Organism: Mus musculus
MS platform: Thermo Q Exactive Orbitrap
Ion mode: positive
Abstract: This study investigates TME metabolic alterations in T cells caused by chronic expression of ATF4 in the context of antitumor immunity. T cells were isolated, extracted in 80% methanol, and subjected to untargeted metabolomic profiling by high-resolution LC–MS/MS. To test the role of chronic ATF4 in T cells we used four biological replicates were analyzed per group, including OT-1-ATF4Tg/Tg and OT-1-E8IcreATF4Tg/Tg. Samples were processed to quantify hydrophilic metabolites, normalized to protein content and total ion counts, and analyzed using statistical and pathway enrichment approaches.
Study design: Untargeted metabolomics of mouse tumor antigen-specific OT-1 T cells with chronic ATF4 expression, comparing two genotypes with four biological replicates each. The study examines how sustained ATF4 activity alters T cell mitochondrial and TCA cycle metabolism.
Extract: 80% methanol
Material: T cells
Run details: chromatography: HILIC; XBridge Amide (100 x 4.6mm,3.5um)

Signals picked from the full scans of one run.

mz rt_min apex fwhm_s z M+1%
187.1438 6.16 9.8e4 34 - -
255.2427 6.16 7.7e4 12 - -
353.2576 6.16 7.0e4 8 - -
196.1694 6.16 4.9e4 10 - -
121.0394 6.16 3.6e4 25 - -
218.1747 6.19 4.9e5 20 1 12
74.0964 6.19 4.8e5 144 - -
132.1070 6.19 4.6e5 131 - -
434.3117 6.19 2.7e5 7 - -
546.4007 6.19 2.6e5 5 - -
132.1203 6.19 8.5e4 24 - -
265.1785 6.19 6.9e4 10 - -
285.2167 6.19 6.9e4 12 - -
163.0863 6.19 4.1e4 27 - -
208.1328 6.19 3.8e4 7 - -
130.0974 6.19 3.3e4 109 - -
197.1645 6.19 3.1e4 22 - -
335.1188 6.19 2.8e4 17 - -
165.1385 6.19 2.8e4 17 - -
297.2528 6.19 2.6e4 7 - -
114.1277 6.19 2.2e4 27 - -
156.1381 6.22 1.8e5 8 - -
171.1559 6.22 9.8e4 10 - -
155.1541 6.22 5.5e4 10 - -
208.1076 6.22 4.5e4 17 - -
177.1383 6.22 4.3e4 7 - -
124.0758 6.22 4.1e4 24 - -
204.1591 6.22 3.9e4 22 - -
404.2059 6.22 3.6e4 20 - -
105.0658 6.22 2.6e4 17 - -
122.0635 6.22 2.3e4 29 - -
135.0845 6.22 2.2e4 24 - -
178.1224 6.24 1.7e5 24 - -
267.2063 6.24 1.5e5 17 - -
260.1853 6.24 1.4e5 31 - -
253.2271 6.24 1.1e5 7 - -
360.2008 6.24 7.7e4 54 - -
274.2009 6.24 6.5e4 19 - -
253.1906 6.24 6.1e4 12 - -
198.1597 6.24 5.9e4 8 - -
171.1386 6.24 5.6e4 19 - -
239.1748 6.24 5.3e4 12 - -
132.0609 6.24 4.3e4 66 - -
484.1850 6.24 3.9e4 12 - -
142.1223 6.24 3.5e4 51 - -
213.1130 6.24 3.3e4 27 - -
164.1280 6.24 3.2e4 24 - -
269.1069 6.24 2.7e4 22 - -
341.2788 6.24 2.6e4 8 - -
319.2371 6.24 2.5e4 14 - -
269.1856 6.24 2.4e4 25 - -
174.1486 6.27 1.7e5 8 - -
200.1753 6.27 1.4e5 8 - -
115.1229 6.27 5.1e4 20 - -
198.1849 6.27 3.9e4 9 - -
201.1596 6.27 3.7e4 27 - -
113.1073 6.27 2.8e4 24 - -
206.1384 6.27 2.6e4 22 - -
135.1012 6.27 2.5e4 54 - -
163.1228 6.27 2.1e4 10 - -
261.1956 6.30 2.2e5 9 - -
171.1405 6.30 1.2e5 19 - -
118.1010 6.33 2.7e4 27 - -
100.0393 6.33 2.4e4 20 - -
241.2270 6.36 1.1e5 17 - -
357.3108 6.36 9.4e4 10 2 44
158.1538 6.36 8.0e4 19 - -
81.0468 6.36 5.4e4 19 - -
209.9869 6.36 5.0e4 58 - -
212.1391 6.36 2.7e4 29 - -
240.1338 6.36 2.7e4 15 - -
130.1057 6.36 2.5e4 24 - -
154.1588 6.36 2.2e4 15 - -
132.0975 6.38 3.7e5 12 1 5
348.3056 6.38 2.3e5 7 2 55
716.0226 6.38 3.3e4 34 - -
150.0556 6.38 2.7e4 15 - -
75.0998 6.38 2.1e4 66 - -
171.1430 6.41 1.9e5 17 - -
153.1384 6.41 1.0e5 12 - -
185.1646 6.41 4.9e4 15 - -
200.0074 6.41 2.0e4 14 - -
154.1224 6.44 1.7e5 20 1 15
171.1414 6.44 1.7e5 19 - -
269.2219 6.44 7.8e4 12 - -
175.1227 6.44 7.4e4 12 - -
198.0103 6.44 6.8e4 59 - -
376.2586 6.44 4.8e4 14 - -
136.1120 6.44 3.5e4 27 - -
288.1954 6.44 2.2e4 22 - -
146.1287 6.44 2.1e4 22 - -
722.0145 6.44 2.1e4 14 - -
142.1589 6.47 3.1e5 12 1 11
172.1461 6.47 1.4e5 20 - -
173.0838 6.47 1.2e5 10 - -
227.1749 6.47 5.5e4 17 - -
151.0711 6.47 4.8e4 17 - -
175.0808 6.47 4.3e4 8 - -
718.0198 6.47 4.1e4 49 - -
147.0550 6.47 2.2e4 19 - -
